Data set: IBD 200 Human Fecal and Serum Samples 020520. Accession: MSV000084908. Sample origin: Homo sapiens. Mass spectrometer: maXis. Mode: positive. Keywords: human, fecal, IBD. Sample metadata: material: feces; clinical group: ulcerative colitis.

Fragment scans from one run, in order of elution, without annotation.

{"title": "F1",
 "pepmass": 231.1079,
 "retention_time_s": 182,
 "masses": [84.9577, 91.0517, 93.0561, 98.9856, 115.0532, 117.0678, 118.0624, 128.0559, 129.0687, 130.0637, 131.0697, 141.0635, 142.0670, 143.0710, 144.0756, 146.0572, 154.0629, 156.0798, 157.0856, 158.0225, 158.0936, 159.0979, 167.0722, 168.0776, 169.0849, 212.0354],
 "heights": [3, 4, 4, 3, 8, 8, 8, 2, 3, 25, 3, 2, 6, 100, 10, 5, 11, 14, 12, 4, 52, 5, 16, 28, 4, 3]}

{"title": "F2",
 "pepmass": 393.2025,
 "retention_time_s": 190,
 "masses": [58.9613, 70.0641, 86.0944, 120.0790, 124.1162, 129.0980, 136.0730, 216.0848, 217.0904, 225.0664, 240.0882, 300.1096, 317.0848, 393.2069],
 "heights": [3, 4, 9, 9, 3, 3, 3, 15, 3, 3, 7, 3, 3, 100]}

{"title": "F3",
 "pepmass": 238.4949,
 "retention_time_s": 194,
 "masses": [56.9657, 69.0312, 74.9296, 76.9268, 81.0319, 82.9777, 86.9981, 97.0271, 98.9738, 109.0294, 110.0333, 110.9738, 116.9852, 127.0442, 128.9845, 131.0001, 145.0019, 146.9502, 146.9956, 148.9498, 152.9818, 164.9634, 166.9563, 170.9943, 174.9863, 182.9679, 182.9926, 201.0070],
 "heights": [6, 7, 8, 9, 9, 6, 14, 10, 23, 7, 10, 100, 5, 8, 39, 4, 9, 8, 23, 5, 5, 8, 5, 7, 4, 4, 5, 4]}

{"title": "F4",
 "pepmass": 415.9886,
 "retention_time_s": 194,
 "masses": [81.0323, 85.0282, 102.9924, 117.0079, 121.0049, 123.0013, 127.0366, 145.0026, 158.9915, 163.0125, 165.0117, 170.9930, 182.9943, 198.9933, 201.0071, 217.9871, 219.0130, 221.0166, 236.9815, 238.9816, 255.0103, 273.0389, 290.9688, 290.9925, 296.9558, 309.0052, 326.9634, 344.9788],
 "heights": [16, 18, 18, 13, 16, 16, 35, 13, 12, 45, 17, 16, 28, 21, 35, 16, 16, 73, 30, 100, 23, 12, 14, 27, 14, 33, 30, 20]}

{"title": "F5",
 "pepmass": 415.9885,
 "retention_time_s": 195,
 "masses": [89.0560, 110.0689, 121.0067, 133.0821, 163.0136, 165.0119, 182.9922, 208.9983, 209.1268, 220.0935, 220.9771, 221.0125, 227.9928, 236.9766, 238.9846, 254.9924, 290.9910, 326.9676, 371.0118, 399.1405],
 "heights": [19, 24, 24, 41, 23, 19, 24, 19, 19, 17, 21, 60, 26, 29, 100, 20, 81, 35, 17, 20]}

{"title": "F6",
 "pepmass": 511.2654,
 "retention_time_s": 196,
 "masses": [110.0683, 120.0811, 136.0744, 346.2350, 509.3060, 511.2708],
 "heights": [5, 5, 11, 4, 4, 100]}

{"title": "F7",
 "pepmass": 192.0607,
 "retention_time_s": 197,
 "masses": [77.0372, 91.0529, 104.0470, 117.0553, 118.0632, 119.0468, 128.0473, 129.0464, 132.0430, 146.0577],
 "heights": [4, 7, 5, 7, 7, 3, 100, 16, 24, 49]}

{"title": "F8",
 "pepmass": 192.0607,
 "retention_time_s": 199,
 "masses": [91.0523, 101.0368, 102.0427, 104.0475, 105.0447, 107.0490, 118.0632, 119.0683, 128.0478, 129.0453, 132.0431, 146.0576, 147.0593],
 "heights": [9, 5, 4, 10, 4, 6, 10, 3, 100, 18, 23, 65, 4]}

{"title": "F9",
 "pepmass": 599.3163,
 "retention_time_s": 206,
 "masses": [115.0842, 332.1069, 419.2242, 555.3066, 559.3250, 599.3242],
 "heights": [4, 5, 4, 11, 6, 100]}

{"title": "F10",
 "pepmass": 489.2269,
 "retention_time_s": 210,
 "masses": [70.0639, 72.0837, 86.0943, 88.0741, 112.0850, 113.0690, 130.0991, 159.1110, 187.1062, 188.0664, 191.0716, 205.0959, 219.0640, 255.1012, 256.1028, 297.1097, 298.1117, 331.1238, 354.1691, 366.1650, 394.1652, 409.1799, 410.1781, 412.2054, 427.2330, 447.2093, 471.2243, 489.2333],
 "heights": [23, 10, 11, 14, 19, 43, 10, 48, 17, 27, 11, 28, 18, 55, 8, 69, 15, 12, 29, 20, 23, 10, 10, 7, 8, 7, 53, 100]}

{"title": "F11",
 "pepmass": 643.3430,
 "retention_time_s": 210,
 "masses": [483.0311, 643.3505],
 "heights": [3, 100]}

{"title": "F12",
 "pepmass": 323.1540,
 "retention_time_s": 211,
 "masses": [91.0524, 96.0794, 120.0778, 124.0737, 136.0730, 137.0771, 138.0885, 164.0681, 165.0705, 182.0797, 239.1277],
 "heights": [2, 14, 3, 43, 82, 9, 3, 100, 9, 6, 2]}

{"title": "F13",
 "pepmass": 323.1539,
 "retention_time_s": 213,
 "masses": [86.0938, 93.0650, 98.9741, 123.0561, 124.0731, 125.0781, 136.0738, 137.0777, 164.0669, 165.0724, 182.0792, 187.0127, 250.1427],
 "heights": [6, 3, 4, 4, 35, 4, 56, 7, 100, 5, 10, 5, 3]}

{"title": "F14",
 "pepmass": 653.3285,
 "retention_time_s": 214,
 "masses": [311.1453, 496.2259, 611.1792, 653.3344],
 "heights": [3, 3, 3, 100]}

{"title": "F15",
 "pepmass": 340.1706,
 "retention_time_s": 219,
 "masses": [110.0691, 223.0702, 257.1226, 298.9151, 340.1753],
 "heights": [32, 27, 30, 32, 100]}

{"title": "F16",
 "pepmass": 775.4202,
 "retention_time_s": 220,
 "masses": [157.0810, 556.2767, 775.4282],
 "heights": [10, 5, 100]}

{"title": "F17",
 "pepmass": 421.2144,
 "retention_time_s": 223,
 "masses": [120.0784, 192.1024, 233.0729, 251.0829, 331.2062, 331.9206, 418.2118, 418.7173, 419.2232, 419.3040, 421.2200],
 "heights": [14, 6, 6, 10, 6, 6, 9, 16, 9, 8, 100]}

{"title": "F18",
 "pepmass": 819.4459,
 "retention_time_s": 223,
 "masses": [213.1655, 399.7945, 460.5675, 819.4568],
 "heights": [6, 6, 6, 100]}

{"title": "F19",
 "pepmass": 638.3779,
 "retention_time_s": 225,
 "masses": [183.1488, 186.1210, 187.1226, 211.1426, 212.1432, 214.1184, 215.1377, 216.1404, 229.1563, 314.1853, 425.2623, 426.2761, 484.2053],
 "heights": [11, 15, 8, 19, 6, 18, 100, 10, 6, 5, 12, 10, 5]}

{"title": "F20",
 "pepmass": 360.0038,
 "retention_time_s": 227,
 "masses": [86.0945, 91.0527, 146.0566, 199.1806, 204.0601, 205.0610, 206.0374, 211.0255, 221.0624, 245.1858, 285.0588, 310.9523, 327.1273, 340.8379],
 "heights": [18, 32, 15, 14, 100, 13, 13, 17, 16, 12, 18, 13, 20, 15]}

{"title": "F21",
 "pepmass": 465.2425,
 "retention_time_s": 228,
 "masses": [328.1395, 393.1325, 440.2296, 462.2415, 462.7364, 465.2465],
 "heights": [3, 4, 3, 20, 5, 100]}

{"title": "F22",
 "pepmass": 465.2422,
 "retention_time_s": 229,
 "masses": [334.8633, 353.8542, 388.8885, 446.3388, 447.1103, 462.2408, 462.7370, 463.2398, 465.2453],
 "heights": [4, 4, 5, 4, 4, 25, 7, 4, 100]}

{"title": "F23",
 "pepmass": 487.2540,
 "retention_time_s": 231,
 "masses": [243.1299, 305.1586, 361.1753, 471.2015, 484.2528, 484.7516, 487.2593],
 "heights": [2, 2, 4, 2, 10, 7, 100]}

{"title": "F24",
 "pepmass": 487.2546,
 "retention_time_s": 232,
 "masses": [86.0950, 133.0849, 180.1012, 194.0992, 200.1395, 207.1070, 373.7621, 395.0739, 484.2530, 484.7222, 484.7491, 485.2398, 487.2610],
 "heights": [5, 4, 6, 5, 6, 5, 4, 5, 23, 5, 7, 9, 100]}

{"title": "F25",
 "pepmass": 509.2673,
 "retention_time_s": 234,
 "masses": [133.0833, 181.0182, 229.1543, 261.1485, 279.1713, 386.1830, 423.1538, 506.2660, 506.7625, 507.2593, 509.2737],
 "heights": [2, 2, 5, 2, 6, 2, 2, 8, 8, 9, 100]}

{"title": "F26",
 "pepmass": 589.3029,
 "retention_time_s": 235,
 "masses": [89.0592, 120.0793, 136.0714, 187.1066, 219.1550, 227.1688, 351.1631, 402.0921, 446.0472, 514.4020, 559.2872, 586.2922, 586.3372, 586.8041, 587.3178],
 "heights": [52, 39, 36, 40, 31, 33, 37, 37, 35, 33, 36, 100, 36, 81, 50]}

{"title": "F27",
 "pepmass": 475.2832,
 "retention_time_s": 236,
 "masses": [58.9616, 70.0641, 72.0791, 86.0967, 120.0784, 121.0824, 124.0766, 132.0961, 159.0867, 180.1014, 219.1489, 229.1526, 230.1545, 256.0443, 307.1231, 340.0706, 348.0761, 472.2605],
 "heights": [5, 23, 16, 9, 40, 5, 5, 5, 5, 5, 11, 100, 16, 5, 12, 4, 5, 9]}

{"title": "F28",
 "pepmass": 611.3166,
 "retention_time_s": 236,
 "masses": [133.0868, 518.1102, 578.4473, 608.3163, 608.8062, 609.3275, 611.3208],
 "heights": [6, 4, 4, 35, 5, 15, 100]}

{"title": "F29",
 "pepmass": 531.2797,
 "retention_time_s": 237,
 "masses": [146.1037, 201.1193, 229.1520, 392.8807, 398.2501, 413.3228, 510.2855, 511.2851, 527.2637, 528.2766],
 "heights": [29, 30, 32, 33, 29, 30, 100, 53, 31, 45]}

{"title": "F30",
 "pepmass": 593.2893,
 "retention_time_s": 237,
 "masses": [126.0575, 133.0828, 144.0803, 180.0980, 264.1330, 304.1677, 343.1631, 344.1634, 450.1973, 466.2264, 467.2545, 473.2482, 575.3148, 589.8191, 591.3291, 593.2933],
 "heights": [6, 8, 6, 6, 6, 7, 100, 24, 10, 7, 7, 5, 5, 8, 5, 11]}

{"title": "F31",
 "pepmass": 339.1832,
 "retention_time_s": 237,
 "masses": [96.0778, 124.0728, 136.0734, 164.0687, 165.0702, 182.0778, 183.0860],
 "heights": [2, 12, 16, 100, 6, 35, 6]}

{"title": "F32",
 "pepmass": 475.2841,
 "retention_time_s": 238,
 "masses": [70.0641, 72.0794, 91.0509, 103.0540, 120.0795, 124.0757, 136.0735, 180.0452, 181.0953, 198.0553, 207.0743, 217.1339, 219.1473, 229.1515, 230.1566, 231.1569, 288.0537, 297.1096, 307.1247, 330.0673, 341.3870, 348.0739, 349.0741],
 "heights": [39, 9, 5, 4, 60, 8, 5, 17, 8, 9, 7, 5, 18, 100, 14, 4, 8, 4, 6, 4, 4, 20, 5]}

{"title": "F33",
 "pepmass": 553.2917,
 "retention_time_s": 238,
 "masses": [439.4976, 529.1213, 532.2711, 533.2750, 534.2777, 550.2871, 550.7974, 551.3456],
 "heights": [10, 17, 100, 65, 12, 33, 24, 12]}

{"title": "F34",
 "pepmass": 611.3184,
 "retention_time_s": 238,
 "masses": [89.0576, 133.0810, 244.1304, 301.1416, 303.1677, 553.6219, 608.3200, 608.8204, 609.2576, 609.3206, 611.3270],
 "heights": [10, 5, 6, 6, 11, 6, 13, 10, 6, 9, 100]}

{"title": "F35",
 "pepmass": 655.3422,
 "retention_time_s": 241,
 "masses": [89.0598, 133.0823, 157.0770, 303.1701, 466.1109, 480.2256, 528.2493, 534.8316, 551.2553, 622.0329, 652.3465, 652.8377, 653.3583, 655.3502],
 "heights": [5, 16, 3, 3, 3, 3, 3, 4, 4, 4, 10, 10, 5, 100]}

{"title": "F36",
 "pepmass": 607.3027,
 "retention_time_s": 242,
 "masses": [120.0808, 180.0977, 287.1275, 343.1637, 344.1698, 345.1641, 352.1237, 464.2116, 465.2273, 466.2345, 467.2401, 482.2323, 563.2868, 564.2800, 589.3089],
 "heights": [5, 7, 5, 100, 38, 6, 4, 7, 9, 5, 12, 7, 6, 6, 7]}

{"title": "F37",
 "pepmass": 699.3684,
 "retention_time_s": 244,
 "masses": [133.0825, 283.1703, 419.2290, 644.0095, 696.3715, 696.8693],
 "heights": [68, 37, 34, 84, 53, 100]}

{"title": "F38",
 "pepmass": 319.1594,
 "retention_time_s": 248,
 "masses": [79.0505, 93.0664, 96.0797, 106.0633, 107.0702, 108.0775, 120.0780, 122.0571, 124.0735, 132.0777, 134.0579, 135.0651, 136.0724, 148.0737, 149.0787, 150.0870, 166.0838, 167.0867, 176.0690, 177.0725, 178.0798, 194.0790],
 "heights": [3, 3, 3, 13, 7, 4, 8, 2, 8, 8, 29, 10, 7, 100, 14, 2, 39, 3, 10, 2, 2, 23]}

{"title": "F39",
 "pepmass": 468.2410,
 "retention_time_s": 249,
 "masses": [110.0680, 120.0778, 122.0929, 166.0838, 225.1387, 227.1526, 271.1418, 283.1458, 285.1582, 286.1588, 343.1620, 344.1707, 345.1749, 346.1761],
 "heights": [4, 2, 2, 2, 3, 2, 3, 4, 21, 10, 24, 100, 27, 4]}

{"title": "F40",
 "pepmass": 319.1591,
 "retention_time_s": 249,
 "masses": [77.0378, 81.0677, 93.0689, 96.0773, 106.0624, 107.0664, 108.0782, 120.0772, 123.0421, 124.0747, 125.0814, 130.0673, 132.0790, 134.0583, 135.0649, 136.0727, 138.0933, 141.0711, 148.0732, 149.0790, 166.0840, 167.0864, 176.0691, 177.0693, 185.1321, 194.0795, 195.0845, 230.1160],
 "heights": [3, 8, 3, 3, 18, 4, 3, 13, 12, 5, 4, 4, 10, 24, 20, 5, 5, 4, 100, 13, 52, 4, 17, 4, 3, 28, 7, 4]}

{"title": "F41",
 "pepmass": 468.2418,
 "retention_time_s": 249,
 "masses": [110.0681, 156.0738, 166.0854, 180.0961, 211.1174, 221.0810, 225.1393, 271.1457, 275.9994, 283.1484, 284.1498, 285.1573, 286.1587, 343.1652, 344.1710, 345.0520, 345.1746, 447.0963, 468.2422],
 "heights": [9, 5, 3, 4, 4, 2, 4, 3, 2, 4, 2, 25, 7, 18, 100, 2, 29, 3, 5]}

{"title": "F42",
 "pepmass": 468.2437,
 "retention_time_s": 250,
 "masses": [110.0671, 120.0793, 156.0748, 215.1496, 269.1252, 271.1433, 285.1564, 294.1341, 299.1748, 303.8698, 326.0606, 343.1296, 343.1649, 344.1707, 345.1757, 346.1761, 351.1836, 468.2479],
 "heights": [7, 4, 8, 3, 5, 6, 19, 3, 4, 3, 4, 4, 24, 100, 48, 5, 4, 4]}

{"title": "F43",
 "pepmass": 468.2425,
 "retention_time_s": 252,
 "masses": [110.0700, 120.0787, 121.0869, 156.0738, 180.0966, 211.1223, 225.1361, 271.1435, 272.1481, 285.1581, 286.1601, 343.1628, 344.1713, 345.1736, 346.1752, 468.2446],
 "heights": [4, 3, 2, 3, 2, 3, 4, 8, 3, 33, 7, 20, 100, 30, 4, 5]}

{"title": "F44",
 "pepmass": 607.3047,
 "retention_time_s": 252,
 "masses": [289.1514, 330.1542, 331.1599, 343.1604, 344.1701, 348.1959, 358.1515, 359.1584, 360.1626, 361.1565, 421.2340, 455.2265, 464.2185, 465.2213, 466.2312, 467.2401, 468.2472, 482.2304, 483.2325, 484.2336, 589.3030, 590.3055, 591.3151, 607.3075],
 "heights": [2, 4, 2, 5, 3, 2, 24, 100, 17, 2, 3, 2, 18, 14, 21, 9, 7, 27, 8, 3, 4, 4, 3, 5]}

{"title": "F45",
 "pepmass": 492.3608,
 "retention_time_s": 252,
 "masses": [86.0954, 120.0806, 128.0709, 136.0742, 301.1069, 317.2471, 349.0702, 368.1273, 474.3581, 475.3618],
 "heights": [5, 6, 17, 5, 4, 5, 4, 4, 100, 30]}

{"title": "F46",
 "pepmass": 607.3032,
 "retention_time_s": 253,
 "masses": [161.1270, 180.0974, 301.1518, 303.1725, 344.1414, 358.1529, 359.1581, 360.1615, 392.4249, 405.1998, 453.6803, 464.2162, 465.2195, 466.2317, 467.2408, 468.2462, 482.2264, 483.2291, 484.2280, 485.2585, 486.0146, 573.3049, 590.2736, 591.3283],
 "heights": [3, 5, 5, 6, 5, 16, 100, 28, 3, 4, 3, 23, 13, 25, 7, 8, 16, 10, 4, 5, 3, 3, 3, 7]}

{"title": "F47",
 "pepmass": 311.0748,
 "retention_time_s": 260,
 "masses": [65.0378, 80.0490, 84.0304, 92.0481, 93.0519, 108.0428, 109.0430, 110.0552, 125.0549, 127.0484, 139.0349, 140.0439, 141.0516, 154.0605, 156.0096, 156.0742, 157.0127, 157.0751, 173.0564, 209.0892, 218.0224, 230.0786, 245.1021, 311.0757],
 "heights": [4, 4, 3, 42, 6, 47, 6, 3, 6, 3, 4, 3, 10, 19, 21, 100, 3, 10, 11, 3, 4, 9, 6, 5]}

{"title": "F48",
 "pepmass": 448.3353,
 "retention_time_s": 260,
 "masses": [93.0683, 105.0693, 110.0721, 124.0741, 135.1148, 145.0969, 156.0974, 158.1138, 161.1052, 161.1286, 165.0872, 167.0183, 229.1238, 255.2088, 256.2088, 273.1352, 273.2216, 274.2188, 275.2220, 352.2370, 401.0956, 412.3225, 430.3293, 431.3338, 432.3318, 448.3397],
 "heights": [5, 6, 5, 10, 6, 5, 10, 5, 5, 28, 6, 5, 5, 22, 6, 5, 61, 6, 5, 5, 6, 10, 100, 26, 6, 12]}

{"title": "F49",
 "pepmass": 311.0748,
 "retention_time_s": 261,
 "masses": [65.0379, 80.0486, 92.0484, 93.0538, 99.0535, 108.0425, 109.0455, 110.0580, 124.0469, 125.0571, 126.0634, 127.0475, 139.0349, 141.0521, 145.0600, 154.0588, 155.0661, 156.0096, 156.0745, 157.0129, 157.0778, 173.0562, 218.0201, 230.0777, 245.1016, 311.0771],
 "heights": [5, 5, 49, 4, 3, 58, 5, 3, 4, 5, 3, 5, 2, 9, 2, 11, 4, 23, 100, 3, 9, 14, 5, 5, 8, 5]}

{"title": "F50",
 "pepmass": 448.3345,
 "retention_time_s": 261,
 "masses": [100.0725, 119.0807, 128.0678, 147.1138, 161.1284, 163.1076, 255.2051, 256.2121, 273.2185, 274.2238, 325.0882, 383.2972, 413.3107, 428.3171, 430.3315, 431.3337, 432.3359],
 "heights": [5, 6, 8, 5, 20, 5, 5, 5, 25, 7, 5, 7, 5, 10, 100, 36, 10]}

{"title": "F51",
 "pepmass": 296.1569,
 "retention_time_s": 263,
 "masses": [81.0557, 94.0421, 96.0774, 110.0594, 124.0737, 125.0827, 137.0795, 164.0699, 180.0988, 212.1255, 214.9166, 225.1346, 269.1257, 270.1342, 271.1403, 283.1411, 285.1582, 286.1591],
 "heights": [5, 6, 9, 21, 100, 35, 6, 15, 9, 7, 6, 10, 6, 5, 6, 11, 22, 11]}
